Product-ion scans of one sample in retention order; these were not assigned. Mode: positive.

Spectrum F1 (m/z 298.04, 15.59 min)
[130.23, 45]
[145.12, 38]
[158.05, 23]
[159.05, 192]
[171.99, 429]
[172.99, 41]
[183.94, 25]
[298.04, 999]

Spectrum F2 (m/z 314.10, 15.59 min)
[120.29, 74]
[130.23, 82]
[158.05, 308]
[159.05, 240]
[160.06, 81]
[162.02, 110]
[171.99, 332]
[183.94, 96]
[215.87, 65]
[314.10, 999]

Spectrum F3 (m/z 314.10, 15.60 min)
[55.85, 69]
[95.53, 47]
[130.23, 140]
[158.05, 259]
[159.05, 289]
[162.02, 61]
[172.00, 175]
[173.97, 61]
[187.92, 84]
[314.10, 999]

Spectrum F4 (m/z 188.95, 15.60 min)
[77.64, 88]
[91.53, 302]
[117.32, 94]
[118.32, 127]
[119.32, 67]
[143.15, 85]
[169.01, 186]
[171.02, 372]
[172.01, 94]
[188.95, 999]

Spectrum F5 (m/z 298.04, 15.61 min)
[130.23, 37]
[144.12, 17]
[145.12, 27]
[158.05, 19]
[159.05, 178]
[171.99, 394]
[172.99, 35]
[183.94, 16]
[298.04, 999]

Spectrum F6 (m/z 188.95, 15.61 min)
[91.53, 36]
[105.40, 43]
[115.33, 150]
[118.32, 108]
[130.22, 38]
[135.70, 53]
[155.07, 55]
[169.01, 54]
[171.01, 291]
[188.95, 999]

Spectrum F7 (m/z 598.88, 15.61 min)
[159.05, 215]
[160.06, 59]
[171.99, 215]
[172.99, 83]
[183.94, 41]
[298.04, 999]
[299.05, 106]

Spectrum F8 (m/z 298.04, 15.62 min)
[130.23, 39]
[144.12, 18]
[145.12, 35]
[158.05, 20]
[159.05, 182]
[160.05, 19]
[171.99, 443]
[172.99, 51]
[183.94, 19]
[298.04, 999]

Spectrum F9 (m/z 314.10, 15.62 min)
[116.32, 103]
[130.23, 386]
[158.05, 381]
[159.05, 588]
[162.03, 148]
[172.00, 510]
[174.97, 102]
[182.94, 127]
[215.87, 104]
[314.10, 999]

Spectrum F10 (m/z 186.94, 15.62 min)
[65.74, 55]
[69.70, 83]
[77.64, 73]
[90.52, 78]
[93.53, 58]
[105.40, 57]
[116.32, 106]
[161.54, 51]
[184.93, 51]
[186.94, 999]

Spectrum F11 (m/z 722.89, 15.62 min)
[55.85, 267]
[69.74, 258]
[81.63, 157]
[95.53, 152]
[121.33, 93]
[246.80, 80]
[280.04, 159]
[578.56, 999]
[579.58, 340]
[580.61, 103]

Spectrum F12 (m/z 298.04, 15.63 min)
[130.23, 40]
[144.12, 19]
[145.12, 41]
[158.05, 22]
[159.05, 180]
[171.99, 424]
[172.99, 44]
[183.94, 19]
[298.04, 999]
[298.06, 36]

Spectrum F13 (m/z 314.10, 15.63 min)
[55.84, 115]
[130.23, 191]
[158.05, 322]
[159.05, 660]
[162.02, 94]
[171.99, 479]
[183.94, 96]
[187.92, 89]
[296.02, 163]
[314.10, 999]

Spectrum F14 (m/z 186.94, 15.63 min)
[61.75, 50]
[77.64, 82]
[90.52, 75]
[91.01, 58]
[104.40, 86]
[115.33, 134]
[116.32, 60]
[120.22, 44]
[144.16, 44]
[186.94, 999]

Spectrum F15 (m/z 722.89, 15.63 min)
[55.85, 194]
[69.74, 114]
[83.63, 149]
[95.53, 165]
[135.25, 154]
[236.96, 152]
[280.04, 112]
[578.56, 999]
[579.59, 415]
[580.61, 112]

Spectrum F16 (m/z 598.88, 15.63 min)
[159.05, 261]
[160.05, 90]
[171.99, 380]
[173.00, 155]
[183.94, 41]
[185.95, 72]
[198.91, 42]
[298.04, 999]
[299.05, 155]

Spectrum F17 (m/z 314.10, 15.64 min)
[120.29, 71]
[130.23, 175]
[144.12, 87]
[158.05, 184]
[159.05, 337]
[171.99, 337]
[173.97, 62]
[182.94, 79]
[215.87, 74]
[314.10, 999]

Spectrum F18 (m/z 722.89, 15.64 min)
[69.74, 208]
[81.63, 161]
[83.63, 71]
[95.53, 87]
[109.43, 192]
[236.96, 117]
[265.00, 100]
[311.13, 75]
[578.56, 999]
[579.58, 470]

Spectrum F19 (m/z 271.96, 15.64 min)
[113.25, 117]
[130.23, 173]
[131.23, 107]
[137.09, 110]
[145.12, 133]
[159.05, 386]
[160.05, 120]
[171.99, 576]
[183.95, 117]
[271.96, 999]

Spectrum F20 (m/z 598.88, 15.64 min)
[83.63, 55]
[158.05, 56]
[159.05, 539]
[160.05, 61]
[172.00, 448]
[173.00, 149]
[183.94, 49]
[185.95, 45]
[298.04, 999]
[299.05, 134]

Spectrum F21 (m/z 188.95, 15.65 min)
[65.74, 31]
[79.64, 31]
[91.53, 124]
[115.33, 33]
[118.32, 78]
[132.12, 47]
[143.15, 87]
[144.14, 35]
[171.02, 234]
[188.95, 999]

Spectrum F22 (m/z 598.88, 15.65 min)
[159.05, 521]
[160.05, 127]
[171.99, 464]
[172.99, 124]
[183.94, 84]
[185.95, 101]
[211.89, 66]
[227.89, 78]
[298.04, 999]
[299.05, 351]

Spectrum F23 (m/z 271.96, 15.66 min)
[68.69, 64]
[83.49, 71]
[120.29, 64]
[130.23, 119]
[158.05, 101]
[159.05, 345]
[170.88, 71]
[171.99, 278]
[182.94, 60]
[271.96, 999]

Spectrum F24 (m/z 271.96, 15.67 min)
[91.53, 92]
[92.53, 97]
[99.46, 82]
[118.32, 104]
[159.05, 363]
[166.94, 87]
[171.99, 121]
[180.93, 92]
[184.94, 138]
[271.96, 999]

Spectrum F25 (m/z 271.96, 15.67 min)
[115.33, 123]
[130.23, 320]
[144.12, 160]
[158.05, 170]
[159.05, 846]
[170.02, 90]
[172.00, 403]
[183.94, 130]
[228.38, 120]
[271.96, 999]

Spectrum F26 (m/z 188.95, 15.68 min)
[63.75, 44]
[89.53, 57]
[91.53, 133]
[116.32, 49]
[119.31, 38]
[130.23, 50]
[131.22, 48]
[171.02, 446]
[172.01, 65]
[188.95, 999]

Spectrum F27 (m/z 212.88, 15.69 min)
[109.34, 194]
[109.39, 175]
[117.32, 197]
[141.15, 146]
[155.07, 229]
[155.09, 162]
[159.05, 153]
[169.01, 585]
[170.01, 999]
[197.90, 255]

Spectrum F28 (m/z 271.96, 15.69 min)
[67.71, 148]
[94.52, 128]
[103.43, 136]
[158.05, 122]
[159.05, 160]
[168.96, 107]
[172.00, 209]
[181.95, 99]
[259.61, 99]
[271.96, 999]

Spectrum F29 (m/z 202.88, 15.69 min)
[77.64, 191]
[129.23, 72]
[130.21, 84]
[130.24, 95]
[140.15, 72]
[155.07, 84]
[167.00, 102]
[184.93, 999]
[185.94, 168]
[202.88, 487]

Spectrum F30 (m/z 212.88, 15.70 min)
[128.24, 142]
[144.14, 134]
[144.15, 122]
[167.00, 117]
[169.01, 771]
[170.01, 317]
[171.01, 145]
[197.90, 487]
[212.88, 999]
[212.91, 314]

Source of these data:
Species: Pseudomonas aeruginosa
Acquired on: timsTOF Pro
Study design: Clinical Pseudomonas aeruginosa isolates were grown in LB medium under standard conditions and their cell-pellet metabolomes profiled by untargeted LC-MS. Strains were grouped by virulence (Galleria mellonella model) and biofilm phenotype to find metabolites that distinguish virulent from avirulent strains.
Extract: methanol
Strain: isolate MHH16050
Method: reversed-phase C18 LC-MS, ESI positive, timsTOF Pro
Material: bacterial cell pellet
Time: grown to OD600 about 2
Medium: LB medium
Project: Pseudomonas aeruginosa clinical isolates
